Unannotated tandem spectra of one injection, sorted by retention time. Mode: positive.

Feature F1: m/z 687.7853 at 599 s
123.0396:7
137.0536:4
175.1296:2
181.0810:6
195.0953:3
197.0738:3
209.0756:4
237.1089:3
251.1213:3
253.1004:2
255.1169:3
313.1577:2
329.1556:6
369.1823:3
385.1786:3
685.4250:4
685.5648:8
687.7831:100

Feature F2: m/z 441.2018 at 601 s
123.0388:100
123.0779:34
137.0547:40
177.0841:34
179.1017:23
181.0801:63
183.0602:33
193.0782:27
195.0928:30
197.0745:34
209.0739:42
223.0898:24
235.1264:24
237.1044:40
251.1204:35
255.1149:21
439.2215:23
441.2045:21

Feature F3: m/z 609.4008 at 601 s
123.0392:7
137.0543:6
179.0639:3
181.0806:5
193.0813:3
195.0952:5
197.0748:5
209.0753:3
211.0912:4
221.1109:3
235.1276:3
237.1048:5
253.1008:4
255.1159:4
295.1468:4
389.2436:3
447.2859:3
609.3998:100

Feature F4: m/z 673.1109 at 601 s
123.0395:7
137.0558:6
181.0805:6
193.0806:3
195.0949:4
197.0739:5
209.0760:4
211.0895:2
237.1071:3
255.1150:5
311.1451:3
329.1534:7
367.1672:2
387.1948:3
447.2855:3
671.4299:5
671.5354:4
673.1061:100

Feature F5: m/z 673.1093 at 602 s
99.0779:3
117.0888:3
123.0400:6
137.0537:5
179.0635:3
181.0804:5
195.0949:3
197.0742:4
209.0749:2
211.0889:2
237.1073:3
255.1144:3
295.1460:3
313.1545:3
329.1534:5
671.4232:4
671.5405:6
673.1072:100

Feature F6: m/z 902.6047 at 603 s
117.0896:1
123.0404:1
175.1287:1
186.1198:2
197.0755:1
211.0881:1
233.1698:1
447.2885:1
505.3248:1
563.3633:1
621.4050:1
679.4454:2
737.4872:1
795.5301:1
843.5530:1
843.8766:2
844.2095:1
902.6048:100

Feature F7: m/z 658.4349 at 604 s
123.0397:9
137.0552:3
181.0800:4
193.0795:3
195.0979:4
197.0747:5
209.0751:5
211.0915:3
237.1035:4
255.1154:6
295.1465:3
329.1504:7
337.1581:3
341.1473:5
447.2881:3
655.5454:6
656.5552:3
658.4310:100

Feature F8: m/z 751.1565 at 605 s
123.0388:6
137.0549:3
181.0801:3
195.0968:2
197.0756:3
209.0737:3
211.0907:2
237.1050:2
255.1161:2
267.1171:2
285.1227:2
313.1560:2
329.1505:4
369.1836:2
387.1880:2
389.2329:2
403.1851:3
751.1536:100

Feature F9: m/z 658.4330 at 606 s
123.0390:9
137.0549:4
181.0784:3
193.0802:4
195.0941:4
197.0726:5
211.0881:3
223.0887:3
237.1049:3
253.0995:3
255.1148:5
295.1460:3
313.1577:4
329.1503:6
369.1803:3
655.5521:6
656.5572:3
658.4318:100

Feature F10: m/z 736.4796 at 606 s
117.0877:2
123.0389:3
133.0845:2
137.0551:3
181.0815:3
193.0802:2
195.0970:2
197.0738:3
209.0741:3
211.0918:2
237.1043:2
251.1214:2
255.1151:2
329.1514:3
341.1507:2
403.1824:2
415.1847:2
736.4773:100

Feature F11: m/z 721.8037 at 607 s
123.0395:7
137.0542:3
181.0814:3
183.0600:3
193.0799:3
197.0751:5
209.0738:3
223.0878:2
237.1057:3
255.1146:3
295.1442:2
329.1506:3
341.1534:2
387.1941:2
403.1845:2
719.2009:3
719.4588:4
721.8013:100

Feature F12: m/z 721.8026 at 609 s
123.0387:4
137.0536:2
175.1274:1
179.0627:1
181.0797:3
193.0793:1
197.0751:2
209.0742:2
211.0887:2
237.1037:2
251.1194:2
255.1142:3
323.1384:2
403.1821:2
461.2764:2
621.4028:1
719.4460:3
721.8011:100

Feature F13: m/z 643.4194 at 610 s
123.0389:9
137.0547:5
181.0785:6
193.0790:4
195.0936:4
197.0729:6
209.0744:3
211.0896:4
235.1250:3
237.1050:4
255.1149:7
295.1450:4
313.1555:4
323.1387:3
329.1481:8
341.1497:5
385.1762:3
643.4185:100

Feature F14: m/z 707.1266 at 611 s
117.0872:2
123.0391:5
137.0536:2
181.0784:3
183.0609:2
193.0789:2
197.0746:3
209.0732:2
211.0885:2
223.0910:2
237.1032:2
255.1151:2
267.1132:2
329.1511:4
345.1413:2
385.1771:2
447.2814:2
707.1255:100

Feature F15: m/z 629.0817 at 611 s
123.0396:6
137.0547:3
181.0801:4
193.0787:3
195.0925:3
197.0733:3
209.0732:3
237.1042:3
251.1198:2
255.1133:2
295.1447:3
311.1382:3
325.1541:3
329.1493:4
571.4918:2
621.4067:2
627.5164:8
629.0795:100

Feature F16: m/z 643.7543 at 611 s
123.0390:11
137.0534:8
179.0636:4
181.0795:6
183.0576:4
195.0945:4
197.0755:8
209.0728:5
253.0994:4
255.1156:7
271.1100:4
323.1393:4
325.1533:5
329.1496:8
341.1495:5
641.4920:4
641.5340:4
643.7524:100

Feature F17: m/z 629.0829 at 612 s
123.0400:5
137.0552:3
181.0788:3
193.0805:3
197.0747:4
209.0725:2
237.1052:2
253.0986:2
255.1145:3
313.1590:2
329.1509:4
389.2437:3
438.2818:2
447.2812:2
621.4078:2
627.3992:2
627.5197:6
629.0822:100

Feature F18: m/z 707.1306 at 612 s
123.0406:3
137.0556:1
181.0807:1
186.1209:1
195.0947:2
197.0745:2
211.0899:2
237.1064:3
255.1166:2
295.1454:1
313.1570:2
329.1530:4
381.2292:1
403.1882:2
447.2865:1
505.3314:2
705.3617:2
707.1295:100

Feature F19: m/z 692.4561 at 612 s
115.0743:2
123.0399:5
137.0547:2
181.0807:3
193.0811:2
197.0749:4
209.0742:2
211.0897:2
237.1052:2
255.1150:4
311.1424:2
329.1515:4
369.1830:2
385.1772:2
387.1918:2
389.2422:2
505.3197:2
692.4544:100

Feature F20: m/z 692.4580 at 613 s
97.0635:2
117.0902:2
123.0406:3
137.0565:2
181.0818:3
193.0815:1
195.0973:2
197.0757:3
209.0753:3
237.1055:2
255.1161:2
311.1428:2
313.1598:2
329.1523:4
385.1797:2
387.1929:2
403.1916:2
692.4578:100

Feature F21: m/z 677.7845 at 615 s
117.0894:2
123.0404:6
137.0542:3
181.0813:3
195.0958:2
197.0761:3
209.0764:3
237.1064:2
255.1209:3
267.1178:2
329.1535:3
341.1550:2
369.1840:2
419.2576:2
674.9226:2
675.1753:3
675.4363:2
677.7826:100

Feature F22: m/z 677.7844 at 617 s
117.0892:1
123.0401:4
137.0551:2
181.0810:3
197.0771:3
209.0764:2
211.0929:2
223.0898:2
237.1074:2
255.1193:2
271.1128:2
329.1561:3
395.2421:2
403.1881:2
674.9274:2
675.1805:2
675.4432:2
677.7834:100

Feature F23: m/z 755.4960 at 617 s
115.0747:2
123.0399:5
133.0845:3
137.0565:3
181.0804:3
183.0611:2
195.0990:2
197.0753:2
209.0756:2
237.1058:3
251.1213:3
255.1200:2
271.1097:2
329.1545:3
385.1808:2
387.1947:2
753.3695:2
755.4965:100

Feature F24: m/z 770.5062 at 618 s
89.0588:2
117.0889:2
123.0398:6
137.0560:2
177.1092:2
181.0821:3
195.0979:3
197.0762:5
209.0757:3
211.0903:3
223.0900:2
237.1048:4
255.1180:3
307.1456:2
397.1812:3
438.2811:2
621.4099:2
770.5058:100

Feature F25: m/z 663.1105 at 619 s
117.0900:2
123.0395:7
137.0556:3
179.0655:3
183.0616:2
193.0808:3
195.0979:4
197.0752:4
209.0755:3
211.0897:3
255.1155:5
311.1414:2
325.1585:2
327.1365:2
329.1537:6
621.4058:2
660.5359:2
663.1081:100

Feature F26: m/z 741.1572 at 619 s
117.0892:2
123.0402:4
137.0552:2
181.0817:2
193.0846:2
195.0979:2
197.0766:2
209.0758:2
211.0926:2
237.1089:2
253.0985:2
255.1166:2
267.1162:2
295.1487:2
311.1425:1
403.1849:1
425.2076:2
741.1548:100

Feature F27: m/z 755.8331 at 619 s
117.0887:2
123.0396:5
123.0775:2
137.0550:3
177.1104:2
181.0813:3
193.0806:2
195.0990:2
197.0757:3
209.0761:2
237.1076:2
253.1009:2
267.1151:2
329.1508:2
341.1528:2
381.1827:2
385.1783:2
755.8311:100

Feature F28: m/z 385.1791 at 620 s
121.0607:36
123.0398:80
123.0793:18
137.0560:17
163.0693:13
165.0500:13
177.0849:15
179.0655:20
179.1037:20
181.0816:32
183.0601:61
195.0966:29
197.0751:18
223.0906:15
237.1071:29
255.1173:100
295.1469:14
385.1762:21

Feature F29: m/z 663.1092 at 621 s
117.0898:2
123.0399:6
137.0552:3
181.0809:3
197.0767:4
209.0749:2
211.0902:2
223.0893:2
255.1173:3
269.1305:2
271.1122:2
329.1555:3
341.1525:2
345.1478:2
357.1489:2
661.3354:2
661.5006:2
663.1078:100

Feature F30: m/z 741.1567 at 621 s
123.0408:3
137.0539:3
181.0797:2
193.0810:2
197.0770:2
223.0934:1
237.1070:2
251.1228:1
255.1165:2
267.1187:1
329.1520:1
369.1816:2
381.1795:1
385.1778:2
447.2861:1
519.3257:2
739.3664:2
741.1555:100

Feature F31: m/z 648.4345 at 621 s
123.0401:3
137.0564:4
181.0820:4
193.0811:2
197.0764:4
209.0742:2
223.0915:2
237.1074:2
255.1176:3
295.1483:2
329.1535:5
341.1537:2
343.1695:2
345.1477:2
447.2874:2
585.5167:2
645.5331:3
648.4324:100

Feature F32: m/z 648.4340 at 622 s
117.0897:2
123.0396:5
137.0550:3
181.0810:4
195.0970:3
197.0769:4
209.0768:2
237.1082:2
255.1177:3
329.1510:4
341.1535:3
345.1480:2
409.2613:2
447.2874:2
505.3285:2
621.4059:2
645.5347:2
648.4317:100

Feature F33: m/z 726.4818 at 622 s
123.0399:4
137.0564:2
181.0804:2
195.0965:2
197.0763:2
209.0759:3
211.0916:2
237.1047:1
251.1218:1
255.1167:2
271.1121:1
329.1543:2
365.1893:1
369.1829:1
381.1830:1
497.3121:1
685.4259:2
726.4803:100

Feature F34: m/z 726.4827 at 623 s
123.0415:4
137.0555:3
181.0816:2
186.1215:1
193.0825:2
195.0977:1
197.0754:3
209.0753:3
221.1107:1
237.1091:2
253.1019:1
255.1170:2
329.1529:2
369.1833:2
385.1815:2
389.2504:2
685.4255:2
726.4805:100

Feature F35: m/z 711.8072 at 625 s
99.0799:1
123.0401:4
137.0563:2
195.0972:1
197.0774:2
209.0756:2
255.1165:3
269.1314:1
325.1567:1
329.1524:2
341.1519:1
345.1479:1
369.1827:1
403.1901:1
438.2863:1
447.2804:1
563.3685:1
711.8063:100

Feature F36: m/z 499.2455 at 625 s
123.0401:100
137.0551:34
177.0872:32
181.0822:74
183.0611:29
193.0810:55
195.0981:61
197.0747:57
209.0762:28
221.1135:35
223.0907:41
235.1265:27
237.1058:49
251.1223:36
255.1176:58
267.1171:30
283.1126:24
295.1477:38

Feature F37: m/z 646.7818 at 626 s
123.0406:67
137.0554:50
181.0804:53
195.0963:46
197.0779:55
209.0779:35
237.1090:33
255.1177:48
329.1534:100
341.1535:35
389.2473:39
409.2629:36
438.2840:42
447.2863:39
467.3018:47
505.3298:34
621.4074:39
643.5380:35

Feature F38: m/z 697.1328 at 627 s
123.0396:3
137.0559:2
181.0812:2
193.0804:2
195.0980:3
197.0772:3
209.0773:2
255.1159:2
267.1183:1
295.1471:2
309.1649:1
329.1526:2
341.1523:2
343.1698:1
381.1842:1
409.2613:1
447.2898:1
697.1307:100

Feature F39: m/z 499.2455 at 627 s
123.0405:100
137.0560:32
163.0714:22
179.0659:29
179.1029:32
181.0814:63
195.0961:35
197.0765:58
209.0768:25
223.0912:23
237.1073:37
253.1012:21
255.1176:50
267.1171:24
295.1492:34
497.2289:23
497.2625:21
499.2523:23

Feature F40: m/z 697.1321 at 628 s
123.0407:5
137.0563:3
181.0808:2
193.0827:1
195.0983:1
197.0773:2
209.0763:2
221.1138:1
237.1069:1
251.1241:1
255.1178:1
267.1161:1
313.1556:1
323.1419:1
329.1544:2
341.1516:1
447.2867:1
697.1309:100

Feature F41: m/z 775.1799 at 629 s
123.0406:4
133.0854:2
137.0560:2
183.0612:2
195.0975:2
197.0784:4
209.0740:2
211.0915:2
223.0898:2
237.1091:2
255.1162:3
267.1163:2
271.1129:2
399.1910:2
403.1909:3
415.1932:2
773.3646:2
775.1780:100

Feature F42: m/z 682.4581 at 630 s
123.0404:6
137.0560:5
179.0676:3
181.0815:4
195.0975:3
197.0757:4
209.0757:5
211.0925:3
223.0896:4
251.1235:3
253.1003:3
255.1162:4
323.1431:3
325.1601:3
329.1561:5
341.1539:3
678.9437:3
682.4556:100

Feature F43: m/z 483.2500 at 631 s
123.0406:100
137.0554:30
177.0864:42
181.0819:75
183.0610:29
193.0817:36
195.0983:32
197.0775:26
209.0744:39
221.1126:35
223.0914:43
237.1069:64
255.1170:24
295.1483:32
351.1749:27
481.2361:26
481.2708:30
483.2498:34

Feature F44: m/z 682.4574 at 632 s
123.0408:6
137.0558:3
181.0807:2
183.0603:2
193.0814:2
195.0976:3
197.0761:3
209.0752:3
211.0943:2
221.1143:2
237.1082:3
255.1179:3
295.1483:2
329.1545:2
341.1538:2
447.2890:2
679.4456:2
682.4567:100

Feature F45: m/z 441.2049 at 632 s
121.0608:32
123.0401:100
137.0562:36
163.0707:33
177.0864:28
179.0654:30
181.0832:49
183.0623:35
193.0823:44
195.0975:45
197.0764:41
209.0753:45
221.1150:35
235.1279:32
237.1087:41
251.1221:42
253.1007:29
255.1179:56

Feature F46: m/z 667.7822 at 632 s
123.0404:4
137.0560:3
175.1311:2
181.0843:2
193.0809:2
195.0981:2
197.0778:2
209.0745:3
223.0923:2
237.1065:2
251.1236:2
255.1173:3
311.1420:2
329.1545:3
409.2622:2
438.2828:2
563.3685:2
667.7810:100

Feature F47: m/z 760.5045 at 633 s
117.0888:1
123.0396:3
137.0553:2
181.0829:2
195.0975:2
197.0754:3
209.0756:1
211.0920:2
255.1176:2
329.1544:3
341.1546:1
369.1847:2
385.1830:2
387.1946:2
403.1883:2
447.2910:1
757.5908:1
760.5043:100

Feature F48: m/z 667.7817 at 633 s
123.0398:3
137.0568:1
181.0815:1
193.0809:2
195.0976:2
197.0761:2
237.1065:1
295.1487:1
329.1526:2
389.2502:1
409.2629:2
438.2842:2
447.2873:1
467.3023:2
496.3248:1
621.4102:1
665.3315:1
667.7801:100

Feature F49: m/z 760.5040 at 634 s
123.0397:3
137.0550:3
181.0806:2
183.0609:2
195.0957:2
197.0757:3
209.0760:3
211.0916:2
253.0985:2
255.1167:2
329.1544:2
341.1502:2
385.1787:2
387.1939:2
403.1897:2
757.6240:2
758.6066:2
760.5038:100

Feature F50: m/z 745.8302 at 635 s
123.0406:3
137.0555:2
165.0510:1
181.0826:2
183.0616:1
193.0809:2
195.0980:2
197.0772:3
209.0771:2
237.1093:1
255.1164:2
329.1543:3
369.1839:1
385.1796:2
387.1917:2
425.2067:1
743.6093:2
745.8290:100

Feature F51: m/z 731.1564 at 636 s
123.0402:3
137.0568:2
181.0824:3
193.0823:2
195.0977:2
197.0767:2
209.0747:2
211.0934:2
237.1071:2
253.1044:2
255.1174:2
329.1533:3
385.1777:2
387.1946:2
427.2278:2
727.6138:2
729.5995:2
731.1543:100

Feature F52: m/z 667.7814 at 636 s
123.0403:2
137.0562:1
181.0811:1
195.0986:1
255.1177:1
329.1530:1
380.2417:1
389.2475:1
409.2603:2
409.7667:1
438.2843:1
447.2889:1
467.3025:2
496.3239:1
505.3295:1
563.3758:1
621.4168:1
667.7812:100

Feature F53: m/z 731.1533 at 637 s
123.0397:3
137.0551:2
181.0818:2
195.0985:2
197.0753:2
209.0751:2
211.0909:1
237.1067:2
255.1173:2
295.1465:1
329.1555:1
425.2101:1
447.2932:1
727.6142:1
728.6129:2
729.3769:1
729.6069:2
731.1535:100

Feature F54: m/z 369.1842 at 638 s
121.0613:20
123.0405:100
123.0792:18
125.0195:19
137.0564:18
163.0708:20
165.0488:18
181.0825:58
183.0598:44
195.0960:34
209.0758:52
221.1140:19
223.0876:31
237.1064:67
255.1167:29
309.1623:18
367.1678:24
367.2076:29

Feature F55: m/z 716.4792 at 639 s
123.0406:5
137.0553:2
179.0673:2
181.0818:4
195.0961:2
197.0755:3
209.0766:3
211.0905:2
237.1104:3
255.1201:2
267.1167:2
295.1472:2
329.1512:2
341.1552:3
667.7819:2
713.5967:3
714.9585:2
716.4780:100

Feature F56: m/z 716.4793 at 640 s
123.0405:3
137.0560:3
181.0814:3
195.0972:2
197.0761:3
209.0768:2
223.0912:1
253.1024:2
255.1170:3
267.1169:2
269.1300:1
295.1483:2
329.1544:3
369.1837:2
387.1948:1
403.1875:2
713.5987:2
716.4783:100

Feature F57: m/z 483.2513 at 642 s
121.0618:27
123.0417:100
137.0558:52
179.0667:39
181.0807:62
193.0820:29
195.0983:29
197.0755:33
209.0764:35
223.0914:33
235.1298:36
237.1073:72
253.1406:29
255.1183:40
267.1182:26
295.1493:32
481.2727:31
483.2547:32

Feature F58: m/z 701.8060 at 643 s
123.0407:9
137.0562:2
181.0817:4
195.0966:3
197.0785:4
209.0760:3
211.0923:2
237.1074:3
253.1029:3
255.1183:5
267.1189:2
329.1552:5
341.1518:2
385.1797:3
699.3431:3
699.5449:2
699.6107:4
701.8046:100

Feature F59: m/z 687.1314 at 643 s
123.0409:7
137.0557:3
181.0823:4
195.0979:5
197.0768:4
209.0786:3
211.0922:3
237.1069:4
253.1032:3
255.1188:6
267.1178:3
295.1483:3
329.1541:8
385.1793:4
387.1920:3
685.4236:6
685.5693:6
687.1285:100

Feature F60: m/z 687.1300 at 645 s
123.0420:4
137.0559:3
181.0820:3
197.0763:3
209.0764:2
221.1123:2
237.1071:3
255.1163:2
267.1179:2
329.1563:3
341.1550:2
369.1878:2
438.2841:2
447.2892:2
467.3010:2
685.4326:3
685.5647:3
687.1291:100

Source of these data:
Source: Mus musculus
Instrument: maXis
Preparation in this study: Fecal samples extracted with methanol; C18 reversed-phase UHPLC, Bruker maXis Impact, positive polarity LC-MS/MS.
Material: feces
Extract: methanol
Method: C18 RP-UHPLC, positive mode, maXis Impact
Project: SEED Mouse Fecal
Keywords: mouse, fecal, SEED
Repository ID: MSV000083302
